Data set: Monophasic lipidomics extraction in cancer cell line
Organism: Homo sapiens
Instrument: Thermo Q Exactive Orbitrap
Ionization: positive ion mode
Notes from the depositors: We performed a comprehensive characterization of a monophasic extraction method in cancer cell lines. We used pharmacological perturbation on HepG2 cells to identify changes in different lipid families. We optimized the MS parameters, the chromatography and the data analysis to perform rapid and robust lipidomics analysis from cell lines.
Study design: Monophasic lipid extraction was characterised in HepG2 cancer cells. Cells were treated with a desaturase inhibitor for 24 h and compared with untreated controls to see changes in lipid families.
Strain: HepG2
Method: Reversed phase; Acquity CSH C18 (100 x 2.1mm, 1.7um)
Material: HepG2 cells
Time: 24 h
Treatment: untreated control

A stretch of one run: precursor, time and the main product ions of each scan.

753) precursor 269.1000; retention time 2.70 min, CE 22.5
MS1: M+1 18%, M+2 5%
# m/z	Intensität
91.2351	3
116.1433	16
130.1591	1
269.0992	100

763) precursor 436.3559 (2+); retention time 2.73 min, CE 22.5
# m/z	Intensität
86.0964	3
88.1119	2
91.2347	4
103.3134	2
196.6098	2
299.8918	2
314.8581	2
375.6961	2
436.3552	100
839.8974	2

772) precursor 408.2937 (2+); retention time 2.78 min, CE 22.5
# m/z	Intensität
69.0701	10
81.0698	37
91.2365	25
95.0855	33
109.1013	23
121.1013	21
123.1168	12
136.0428	100
149.1324	23
195.1228	35

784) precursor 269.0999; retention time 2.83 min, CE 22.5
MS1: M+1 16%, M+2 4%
# m/z	Intensität
89.9634	1
116.1435	12
123.0263	1
179.8001	1
241.0677	1
244.8413	1
269.0993	100

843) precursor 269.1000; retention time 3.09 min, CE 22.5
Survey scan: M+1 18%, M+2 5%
# m/z	Intensität
88.0497	1
116.1432	12
142.1896	1
156.1369	1
219.1459	1
241.0677	1
269.0995	100

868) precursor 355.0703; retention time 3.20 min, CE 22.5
# m/z	Intensität
59.0495	7
103.0754	100
104.0788	11
175.1328	4
256.8899	10
272.8635	3
274.9012	10
285.0092	4
355.0711	13

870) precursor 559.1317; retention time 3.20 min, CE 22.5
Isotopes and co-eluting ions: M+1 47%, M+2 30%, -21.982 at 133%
# m/z	Intensität
206.1571	2
225.0612	6
356.0693	2
357.0684	3
358.0676	9
359.0682	4
360.0656	4
374.1010	3
375.0932	2
559.1312	100

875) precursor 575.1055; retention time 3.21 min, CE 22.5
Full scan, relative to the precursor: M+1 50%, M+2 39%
# m/z	Intensität
102.0784	18
111.8953	17
150.0078	17
529.3310	21
575.1049	100

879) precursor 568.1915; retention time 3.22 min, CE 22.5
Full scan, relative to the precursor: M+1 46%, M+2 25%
# m/z	Intensität
74.9911	26
88.1122	48
102.1280	36
355.0691	100
371.1014	52

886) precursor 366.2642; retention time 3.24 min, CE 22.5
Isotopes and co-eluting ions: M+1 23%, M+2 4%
# m/z	Intensität
88.1121	100

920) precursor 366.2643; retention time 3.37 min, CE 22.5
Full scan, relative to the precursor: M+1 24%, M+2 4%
# m/z	Intensität
88.1121	100

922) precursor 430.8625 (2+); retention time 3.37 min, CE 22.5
# m/z	Intensität
88.1121	29
91.2320	14
102.1275	8
234.9077	14
252.9186	100
270.9285	57
311.2947	8
332.8845	88
350.8936	81
440.8596	8

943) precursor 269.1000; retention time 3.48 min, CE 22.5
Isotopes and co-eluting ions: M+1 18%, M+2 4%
# m/z	Intensität
66.0578	1
92.1025	1
116.1434	14
136.8331	1
224.9785	1
241.0671	1
251.2006	1
269.0993	100

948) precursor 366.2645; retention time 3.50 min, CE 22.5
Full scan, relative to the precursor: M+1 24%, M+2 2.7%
# m/z	Intensität
88.1121	100

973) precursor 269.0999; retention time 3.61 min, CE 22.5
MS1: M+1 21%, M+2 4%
# m/z	Intensität
54.0645	1
86.9642	1
116.1433	13
181.8465	1
269.0992	100

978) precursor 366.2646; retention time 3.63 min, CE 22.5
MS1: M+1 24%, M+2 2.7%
# m/z	Intensität
88.1121	100

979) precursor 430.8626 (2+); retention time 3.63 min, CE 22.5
# m/z	Intensität
88.1120	29
91.2362	14
102.1280	11
234.9068	21
252.9188	100
270.9280	46
272.8632	12
307.2987	8
332.8850	81
350.8947	53

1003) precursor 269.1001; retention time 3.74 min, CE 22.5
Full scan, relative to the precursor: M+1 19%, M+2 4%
# m/z	Intensität
62.0681	1
102.0653	1
116.1435	13
120.1529	1
251.2011	1
269.0993	100

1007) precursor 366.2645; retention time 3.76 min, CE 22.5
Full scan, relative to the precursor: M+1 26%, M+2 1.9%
# m/z	Intensität
88.1121	100

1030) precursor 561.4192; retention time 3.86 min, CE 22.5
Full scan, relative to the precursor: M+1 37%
# m/z	Intensität
88.1121	100

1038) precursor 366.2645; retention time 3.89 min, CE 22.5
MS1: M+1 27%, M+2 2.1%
# m/z	Intensität
88.1121	100

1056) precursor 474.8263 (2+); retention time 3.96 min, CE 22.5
# m/z	Intensität
88.1122	6
91.2325	13
91.2385	4
180.9046	3
278.8798	22
278.9097	3
296.8820	12
358.8380	31
376.8482	100
394.8611	7

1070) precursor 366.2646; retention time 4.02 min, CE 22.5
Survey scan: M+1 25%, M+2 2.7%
# m/z	Intensität
88.1121	100

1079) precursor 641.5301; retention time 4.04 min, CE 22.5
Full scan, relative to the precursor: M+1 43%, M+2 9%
# m/z	Intensität
88.1121	100

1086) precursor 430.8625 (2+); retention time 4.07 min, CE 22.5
# m/z	Intensität
88.1121	43
91.2317	18
91.2376	11
102.1278	12
234.9087	16
252.9187	100
270.9297	46
311.2928	9
332.8843	85
350.8969	74

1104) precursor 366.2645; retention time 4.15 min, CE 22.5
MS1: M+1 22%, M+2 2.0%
# m/z	Intensität
88.1122	100

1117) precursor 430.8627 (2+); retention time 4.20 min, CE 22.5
# m/z	Intensität
88.1121	32
91.2339	44
102.1280	13
234.9092	25
252.9189	100
270.9294	38
272.8632	12
332.8851	97
350.8943	66
408.3113	9

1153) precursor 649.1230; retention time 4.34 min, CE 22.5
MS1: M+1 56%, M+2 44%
# m/z	Intensität
55.0720	14
109.0883	14
169.8860	14
251.0759	13
354.8683	94
575.6811	15
579.0009	18
587.1293	14
649.1269	100

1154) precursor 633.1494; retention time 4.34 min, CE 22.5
# m/z	Intensität
223.0640	7
225.0609	11
356.0732	13
357.0679	24
358.0678	36
359.0663	20
360.0662	15
374.0987	14
375.0956	9
633.1498	100

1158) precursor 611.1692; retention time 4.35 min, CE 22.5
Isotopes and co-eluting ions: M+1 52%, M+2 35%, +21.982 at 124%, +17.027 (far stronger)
# m/z	Intensität
73.0466	18
88.1121	4
91.0575	4
223.0637	26
285.0100	18
355.0698	100
359.0295	17
371.1029	20
414.8057	18
429.0869	4

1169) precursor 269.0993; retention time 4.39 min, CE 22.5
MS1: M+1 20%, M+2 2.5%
# m/z	Intensität
89.1162	1
116.1433	14
119.8862	1
136.1346	1
146.9029	1
241.0687	1
269.0994	100

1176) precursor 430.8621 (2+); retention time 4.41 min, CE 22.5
# m/z	Intensität
88.1119	20
91.2335	17
102.1279	21
234.9082	24
252.9183	100
270.9287	48
311.2936	7
332.8851	79
350.8952	65
447.0795	6

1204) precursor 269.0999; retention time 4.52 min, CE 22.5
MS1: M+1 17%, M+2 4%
# m/z	Intensität
116.1433	12
119.9284	1
162.8778	1
251.1992	1
258.9817	1
269.0993	100

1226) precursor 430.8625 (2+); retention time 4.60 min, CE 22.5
# m/z	Intensität
88.1121	26
91.2335	23
102.1277	8
234.9070	11
252.9178	100
270.9285	42
272.8633	11
332.8844	65
350.8935	59
813.9320	8

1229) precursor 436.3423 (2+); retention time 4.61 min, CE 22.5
# m/z	Intensität
71.0856	31
88.1122	7
91.2330	19
141.9922	5
149.0233	100
167.0341	51
176.0560	6
279.1603	7
363.9232	5
376.8504	6

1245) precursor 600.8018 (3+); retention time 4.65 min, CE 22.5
# m/z	Intensität
229.7509	3
230.2706	3
358.8994	4
386.8390	22
404.8475	100
404.8982	4
415.2593	6
501.3713	4
738.6570	4

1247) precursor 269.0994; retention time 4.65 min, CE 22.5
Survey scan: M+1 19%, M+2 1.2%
# m/z	Intensität
76.0253	1
103.0268	1
116.1435	14
123.0901	1
241.0686	1
251.2008	1
269.0992	100

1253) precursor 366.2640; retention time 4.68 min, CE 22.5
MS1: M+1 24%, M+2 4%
# m/z	Intensität
88.1121	100

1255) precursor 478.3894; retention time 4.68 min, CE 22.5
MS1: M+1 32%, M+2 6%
# m/z	Intensität
88.1121	100

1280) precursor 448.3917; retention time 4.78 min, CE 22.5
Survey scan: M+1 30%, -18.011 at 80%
# m/z	Intensität
164.0832	11
165.0910	16
430.3806	100

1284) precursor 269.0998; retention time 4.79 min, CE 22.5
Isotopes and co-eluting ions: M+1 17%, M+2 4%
# m/z	Intensität
102.0642	1
116.1435	12
184.8583	1
219.2534	1
241.0691	1
269.0994	100

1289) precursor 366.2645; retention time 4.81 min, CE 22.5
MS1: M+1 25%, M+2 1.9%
# m/z	Intensität
88.1121	100

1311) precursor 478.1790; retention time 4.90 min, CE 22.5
# m/z	Intensität
88.1121	100
223.0638	10
239.0949	6
285.0087	4
297.0828	7
299.0617	15
355.0696	28
371.1005	6

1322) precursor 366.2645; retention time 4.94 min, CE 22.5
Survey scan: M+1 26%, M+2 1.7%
# m/z	Intensität
88.1121	100

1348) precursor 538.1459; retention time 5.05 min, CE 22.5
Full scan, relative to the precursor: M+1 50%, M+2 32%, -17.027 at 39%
# m/z	Intensität
223.0634	100
225.0432	4
281.0493	13
297.0826	9
299.0616	77
415.0376	4
503.1082	8

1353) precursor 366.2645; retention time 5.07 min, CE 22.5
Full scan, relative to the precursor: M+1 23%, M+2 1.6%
# m/z	Intensität
88.1121	100

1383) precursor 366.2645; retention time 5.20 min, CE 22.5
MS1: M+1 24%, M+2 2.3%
# m/z	Intensität
88.1121	100

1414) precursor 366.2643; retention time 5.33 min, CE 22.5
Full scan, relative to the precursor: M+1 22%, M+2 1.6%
# m/z	Intensität
88.1121	100

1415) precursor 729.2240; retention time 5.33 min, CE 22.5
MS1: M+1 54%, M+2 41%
# m/z	Intensität
55.9846	48
68.9579	46
88.1121	100
102.1279	60
123.1392	58
174.1507	51
532.1310	71
542.8589	69

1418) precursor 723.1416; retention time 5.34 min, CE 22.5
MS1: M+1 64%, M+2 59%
# m/z	Intensität
70.9750	13
102.1277	14
145.9147	13
162.2094	13
280.9638	15
409.0638	16
475.3953	16
619.3106	17
626.5014	15
723.1507	100

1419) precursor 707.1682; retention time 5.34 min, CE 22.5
# m/z	Intensität
225.0608	16
356.0706	19
357.0679	40
358.0680	50
359.0660	28
361.0253	19
362.0278	20
373.0980	18
432.0872	19
707.1694	100

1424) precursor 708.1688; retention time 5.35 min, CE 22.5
# m/z	Intensität
225.0620	10
357.0676	22
358.0686	16
359.0667	24
360.0677	10
361.0273	9
363.0251	8
375.0984	8
433.0883	11
708.1704	100

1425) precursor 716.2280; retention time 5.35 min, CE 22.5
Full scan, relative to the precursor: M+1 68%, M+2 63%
# m/z	Intensität
268.0760	49
299.0616	74
355.0712	100
429.0899	73

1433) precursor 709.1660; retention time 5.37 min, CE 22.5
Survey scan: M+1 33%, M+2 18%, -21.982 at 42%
# m/z	Intensität
318.9550	4
357.0688	6
359.0685	6
360.0652	6
368.9405	3
414.8040	12
432.0879	4
512.7834	4
549.1370	3
709.1673	100

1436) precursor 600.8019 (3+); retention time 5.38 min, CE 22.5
# m/z	Intensität
284.8890	5
386.8373	21
404.8474	100
483.5702	3
502.8252	7
594.8525	4
729.8848	3
1217.6506	5
1459.2810	4
1510.3514	4

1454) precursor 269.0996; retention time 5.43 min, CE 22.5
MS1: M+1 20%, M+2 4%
# m/z	Intensität
116.1435	14
127.9949	1
130.1601	1
149.0230	1
269.0993	100

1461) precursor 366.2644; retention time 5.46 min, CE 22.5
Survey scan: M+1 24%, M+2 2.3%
# m/z	Intensität
88.1121	100

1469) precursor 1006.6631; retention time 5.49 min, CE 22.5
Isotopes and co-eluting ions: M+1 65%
# m/z	Intensität
377.1954	42
415.1741	41
487.1970	66
543.2606	43
599.3232	49
635.2490	75
653.2599	100
691.3094	39
709.3214	46
747.3710	35

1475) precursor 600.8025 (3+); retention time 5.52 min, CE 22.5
# m/z	Intensität
133.0858	3
164.9307	4
386.8361	29
404.8476	100
415.2550	4
502.8268	6
757.0575	4
920.7375	4
980.1229	4

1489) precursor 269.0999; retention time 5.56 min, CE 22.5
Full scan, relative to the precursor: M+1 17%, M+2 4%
# m/z	Intensität
74.9394	1
79.9743	1
80.8778	1
116.1434	14
251.1999	1
255.2243	1
269.0992	100

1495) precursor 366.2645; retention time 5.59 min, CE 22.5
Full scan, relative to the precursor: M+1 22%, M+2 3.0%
# m/z	Intensität
88.1121	100

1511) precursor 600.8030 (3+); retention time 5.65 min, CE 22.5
# m/z	Intensität
284.8909	6
374.5207	4
386.8373	19
404.8472	100
415.2565	5
502.8279	5
1132.7560	4
1133.0085	4
1485.8696	4
1680.1488	4

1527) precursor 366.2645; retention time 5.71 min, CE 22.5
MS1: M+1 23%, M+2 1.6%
# m/z	Intensität
88.1121	100

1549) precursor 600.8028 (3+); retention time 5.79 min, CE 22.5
# m/z	Intensität
164.9295	4
213.3282	4
257.9686	3
386.8354	24
404.8471	100
502.8234	6
830.8129	4
935.4971	4
1263.3595	4
1395.2067	5

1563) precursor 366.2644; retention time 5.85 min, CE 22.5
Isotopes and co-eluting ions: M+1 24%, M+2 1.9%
# m/z	Intensität
88.1121	100

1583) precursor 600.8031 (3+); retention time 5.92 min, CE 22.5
# m/z	Intensität
266.8817	3
284.8886	3
314.2664	3
386.8364	24
404.8471	100
414.0213	4
492.0494	4
502.8178	3
602.5536	3
672.3965	3

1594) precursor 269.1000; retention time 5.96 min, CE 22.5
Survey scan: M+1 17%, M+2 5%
# m/z	Intensität
50.0792	1
63.0104	1
68.0378	1
83.9826	1
88.0263	1
116.1434	10
247.8440	1
269.0995	100

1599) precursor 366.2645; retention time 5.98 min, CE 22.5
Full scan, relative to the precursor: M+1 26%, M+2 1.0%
# m/z	Intensität
88.1121	100

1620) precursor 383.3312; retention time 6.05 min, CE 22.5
# m/z	Intensität
142.9484	8
164.9301	50
244.8963	5
252.1822	3
262.9069	9
266.8792	24
271.2057	41
284.8893	41
365.3193	3
383.3301	100

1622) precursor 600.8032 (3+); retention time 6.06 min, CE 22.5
# m/z	Intensität
164.9303	4
268.6388	3
284.8884	4
348.4678	3
386.8358	26
404.8476	100
638.7539	3

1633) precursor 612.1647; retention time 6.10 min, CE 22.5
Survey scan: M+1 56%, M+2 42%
# m/z	Intensität
73.0468	4
88.1123	4
223.0637	66
281.0512	13
297.0829	36
299.0617	80
355.0697	100
371.1008	9

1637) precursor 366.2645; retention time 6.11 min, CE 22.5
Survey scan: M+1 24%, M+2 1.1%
# m/z	Intensität
88.1121	100

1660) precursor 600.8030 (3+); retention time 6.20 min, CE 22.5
# m/z	Intensität
284.8876	6
303.9426	3
386.8382	20
404.8475	100
418.0793	4
607.3228	4
667.5455	3
1657.2449	4

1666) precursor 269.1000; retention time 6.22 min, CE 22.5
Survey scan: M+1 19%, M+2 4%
# m/z	Intensität
74.9685	1
88.1109	1
91.0009	1
116.1434	13
149.0233	1
251.2013	2
269.0995	100

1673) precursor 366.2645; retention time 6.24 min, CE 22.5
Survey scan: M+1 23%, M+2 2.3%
# m/z	Intensität
88.1121	100

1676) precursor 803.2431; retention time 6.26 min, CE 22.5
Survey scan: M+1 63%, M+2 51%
# m/z	Intensität
66.9194	57
103.8749	53
184.0742	100
409.2230	66

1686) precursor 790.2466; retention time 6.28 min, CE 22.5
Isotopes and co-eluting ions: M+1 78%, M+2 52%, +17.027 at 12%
# m/z	Intensität
64.0333	22
64.9074	20
83.0373	19
211.7876	23
234.8479	22
355.0714	100
441.6645	21
496.8076	92
572.5512	23

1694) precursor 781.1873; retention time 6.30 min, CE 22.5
# m/z	Intensität
184.0733	41
301.0590	37
355.0694	36
356.0707	50
357.0679	100
358.0682	93
359.0673	48
373.0994	43
374.0988	36
781.1866	67

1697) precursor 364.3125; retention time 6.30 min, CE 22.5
# m/z	Intensität
196.1239	10
251.1802	14
349.2863	11
364.3111	100

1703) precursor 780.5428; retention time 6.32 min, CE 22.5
# m/z	Intensität
184.0733	60
301.0587	31
355.0698	38
356.0706	47
357.0679	100
358.0678	42
359.0666	32
361.0260	33
373.0992	34
431.0867	23

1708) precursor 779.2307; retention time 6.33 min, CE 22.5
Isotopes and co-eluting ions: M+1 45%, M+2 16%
# m/z	Intensität
184.0734	100
223.0636	10
299.0591	12
300.0619	10
355.0697	23
356.0704	25
357.0679	28
358.0682	19
372.1012	10
431.0871	9

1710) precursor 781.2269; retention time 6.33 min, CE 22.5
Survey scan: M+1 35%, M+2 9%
# m/z	Intensität
73.0470	12
184.0734	100
301.0596	22
356.0704	30
357.0675	55
358.0675	39
359.0663	33
361.0266	30
373.1006	25
432.0876	19

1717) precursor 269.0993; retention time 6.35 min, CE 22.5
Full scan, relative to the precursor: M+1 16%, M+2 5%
# m/z	Intensität
56.0150	1
64.9851	1
68.0699	1
116.1435	13
149.0234	1
195.8688	1
251.2006	2
269.0994	100

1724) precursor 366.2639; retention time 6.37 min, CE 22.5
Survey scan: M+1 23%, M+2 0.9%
# m/z	Intensität
88.1121	100
91.2371	3

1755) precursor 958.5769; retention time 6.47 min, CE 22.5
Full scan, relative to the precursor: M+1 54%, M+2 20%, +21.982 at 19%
# m/z	Intensität
252.2691	7
264.2683	93
282.2785	7
339.9385	3
506.4933	24
518.4942	84
520.5104	6
536.4280	5
536.5043	100
860.6075	33

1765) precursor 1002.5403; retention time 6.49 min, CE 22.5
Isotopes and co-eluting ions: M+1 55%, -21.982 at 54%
# m/z	Intensität
78.0191	2
264.7288	2
555.6280	2
629.0540	2
1002.5408	100

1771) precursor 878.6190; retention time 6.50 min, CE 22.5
# m/z	Intensität
184.0734	100
264.2686	21
506.4933	6
518.4928	18
536.5032	23

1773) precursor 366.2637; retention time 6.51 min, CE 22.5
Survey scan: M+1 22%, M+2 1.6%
# m/z	Intensität
88.1121	100

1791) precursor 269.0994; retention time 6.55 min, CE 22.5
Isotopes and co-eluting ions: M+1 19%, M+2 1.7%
# m/z	Intensität
55.9764	1
113.8897	1
116.1435	11
126.9548	1
132.0536	1
251.2012	2
269.0993	100

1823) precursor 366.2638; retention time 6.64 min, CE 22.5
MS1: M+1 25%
# m/z	Intensität
88.1121	100

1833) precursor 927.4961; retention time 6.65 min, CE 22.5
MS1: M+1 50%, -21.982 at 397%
# m/z	Intensität
267.8617	5
286.9904	100
612.4776	4
915.6266	4
927.4955	99

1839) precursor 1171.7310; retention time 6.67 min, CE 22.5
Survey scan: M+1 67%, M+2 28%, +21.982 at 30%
# m/z	Intensität
274.0930	34
281.7285	6
292.1033	7
460.6652	6
538.5181	100
556.5294	66
653.4984	7
778.3325	7
831.1691	8
1028.2109	6

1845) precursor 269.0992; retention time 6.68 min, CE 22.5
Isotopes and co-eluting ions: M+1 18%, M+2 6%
# m/z	Intensität
50.9451	1
116.1436	13
149.0237	2
249.8804	2
269.0994	100

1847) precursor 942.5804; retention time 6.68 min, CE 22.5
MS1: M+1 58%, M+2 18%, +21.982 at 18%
# m/z	Intensität
252.2691	4
264.2685	100
264.2941	4
282.2793	4
490.5002	4
502.4959	22
520.5092	81
682.5594	5
724.5400	5
844.6183	29

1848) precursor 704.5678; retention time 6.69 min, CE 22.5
# m/z	Intensität
184.0734	100
185.0769	3

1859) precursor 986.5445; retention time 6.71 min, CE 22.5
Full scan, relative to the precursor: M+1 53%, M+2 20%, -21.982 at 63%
# m/z	Intensität
102.0031	2
218.1754	2
866.5909	3
986.5472	100

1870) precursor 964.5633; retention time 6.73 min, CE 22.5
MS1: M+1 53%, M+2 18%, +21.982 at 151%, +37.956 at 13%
# m/z	Intensität
246.1031	4
411.2813	4
722.5471	14
866.5930	15
884.6067	100

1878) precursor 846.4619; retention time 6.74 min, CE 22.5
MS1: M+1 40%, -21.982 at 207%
# m/z	Intensität
100.8634	5
146.9819	12
245.9817	5
248.8449	5
252.9961	6
543.4385	34
667.4305	56
726.5033	100

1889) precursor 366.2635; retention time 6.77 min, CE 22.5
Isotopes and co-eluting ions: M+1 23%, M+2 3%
# m/z	Intensität
88.1121	100

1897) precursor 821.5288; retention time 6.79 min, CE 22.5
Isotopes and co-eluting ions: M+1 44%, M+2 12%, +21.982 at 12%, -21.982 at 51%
# m/z	Intensität
120.9664	13
184.0735	46
272.9371	6
339.2895	45
385.2728	29
459.2484	100
483.2488	92
786.1285	8
821.5301	12
